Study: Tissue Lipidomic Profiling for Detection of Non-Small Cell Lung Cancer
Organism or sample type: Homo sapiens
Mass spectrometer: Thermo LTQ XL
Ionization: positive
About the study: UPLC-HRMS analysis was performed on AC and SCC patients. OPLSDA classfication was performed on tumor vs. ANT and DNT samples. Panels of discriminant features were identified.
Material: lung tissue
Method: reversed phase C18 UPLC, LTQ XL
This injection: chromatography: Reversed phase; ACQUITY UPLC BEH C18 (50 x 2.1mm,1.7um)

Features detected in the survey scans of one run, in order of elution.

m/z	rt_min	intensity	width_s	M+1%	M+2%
524.7243	15.60	2.3e3	5	-	-
260.1859	15.60	2.3e3	17	-	-
117.1460	15.60	1.9e3	12	-	-
137.0452	15.60	1.8e3	21	-	-
254.0315	15.60	1.8e3	16	-	-
59.0485	15.62	5.3e4	19	-	-
121.1200	15.62	1.5e4	8	-	-
604.5971	15.62	6.4e3	7	-	-
100.0751	15.62	4.5e3	17	-	-
817.7159	15.62	3.5e3	13	-	-
197.1302	15.62	3.4e3	46	-	-
620.5369	15.62	3.2e3	12	-	-
186.1482	15.62	3.1e3	37	-	-
158.0806	15.62	2.0e3	26	-	-
170.0655	15.63	8.7e3	25	-	-
124.0385	15.63	3.6e3	30	-	-
73.0641	15.63	3.6e3	4	-	-
246.2419	15.63	2.9e3	34	-	-
124.0951	15.63	2.7e3	5	-	-
170.0670	15.65	4.0e3	19	-	-
630.6213	15.65	3.2e3	7	-	-
615.5823	15.65	2.3e3	6	-	-
220.0384	15.65	2.1e3	7	-	-
53.5352	15.65	2.0e3	15	-	-
152.0700	15.67	7.4e3	30	-	-
812.6935	15.67	7.4e3	8	-	-
676.6199	15.67	3.9e3	11	-	-
149.0227	15.67	3.9e3	27	-	-
966.9633	15.67	2.8e3	13	-	-
281.1654	15.67	2.4e3	19	-	-
258.1717	15.67	1.7e3	11	-	-
485.4666	15.67	1.7e3	8	-	-
79.0206	15.68	5.6e4	16	-	-
650.6414	15.70	3.6e4	7	30	9
651.6530	15.70	1.2e4	7	-	-
672.6236	15.70	1.0e4	7	42	-
197.1984	15.70	1.0e4	14	-	-
429.7635	15.70	4.1e3	13	-	-
241.7435	15.70	2.2e3	13	-	-
197.2795	15.70	1.8e3	18	-	-
432.2366	15.72	3.7e3	27	-	-
101.0704	15.72	3.5e3	14	-	-
315.1221	15.72	2.4e3	17	-	-
160.0962	15.72	2.2e3	17	-	-
123.1257	15.72	1.9e3	7	-	-
619.5334	15.73	6.8e3	18	-	-
624.6358	15.73	5.8e3	6	-	-
121.1080	15.73	1.8e3	14	-	-
302.3078	15.75	2.8e3	16	-	-
218.1406	15.77	9.3e3	11	-	-
624.6248	15.77	5.9e3	8	61	-
149.0227	15.77	4.0e3	19	-	-
90.9764	15.77	3.8e3	15	-	-
452.3886	15.77	3.0e3	10	-	-
230.1750	15.77	2.2e3	15	-	-
125.9855	15.77	2.2e3	15	-	-
194.1170	15.77	2.0e3	12	-	-
646.6088	15.77	2.0e3	9	-	-
53.7226	15.77	1.8e3	6	-	-
158.9638	15.79	8.6e4	14	-	-
184.1712	15.79	3.9e3	11	-	-
209.1552	15.79	2.8e3	21	-	-
428.3824	15.79	2.2e3	27	-	-
172.0963	15.79	2.0e3	11	-	-
227.1661	15.80	8.3e3	12	-	-
301.1442	15.80	6.6e3	9	-	-
384.3353	15.80	5.8e3	18	-	-
146.0808	15.80	4.6e3	19	-	-
658.6178	15.80	3.5e3	4	-	-
206.0886	15.80	2.8e3	45	-	-
72.0802	15.80	2.6e3	16	-	-
204.1224	15.80	2.0e3	38	-	-
414.2724	15.80	2.0e3	12	-	-
218.2111	15.80	2.0e3	13	-	-
636.6253	15.82	1.4e4	7	29	-
637.6386	15.82	4.0e3	6	-	-
658.6072	15.82	3.9e3	10	64	-
414.2674	15.82	2.9e3	41	-	-
122.0802	15.82	2.4e3	12	-	-
172.1520	15.82	2.4e3	24	-	-
97.0390	15.82	1.8e3	11	-	-
121.1199	15.84	1.3e4	8	-	-
199.1318	15.84	7.1e3	5	-	-
607.5605	15.84	5.4e3	4	-	-
605.5473	15.84	2.9e3	5	-	-
226.1516	15.84	2.7e3	10	-	-
663.5386	15.84	2.4e3	6	-	-
384.3252	15.84	2.3e3	22	-	-
648.5681	15.85	1.0e4	12	26	-
694.6307	15.85	4.1e3	9	-	-
668.6258	15.85	3.1e3	9	-	-
96.0471	15.85	2.4e3	12	-	-
104.0698	15.85	1.8e3	14	-	-
116.1064	15.85	1.8e3	12	-	-
524.5421	15.85	1.8e3	9	-	-
69.6363	15.85	1.8e3	13	-	-
796.5236	15.85	1.7e3	5	-	-
642.6017	15.87	6.7e4	7	24	5
647.5569	15.87	4.7e4	9	32	7
69.0441	15.87	3.6e4	11	-	-
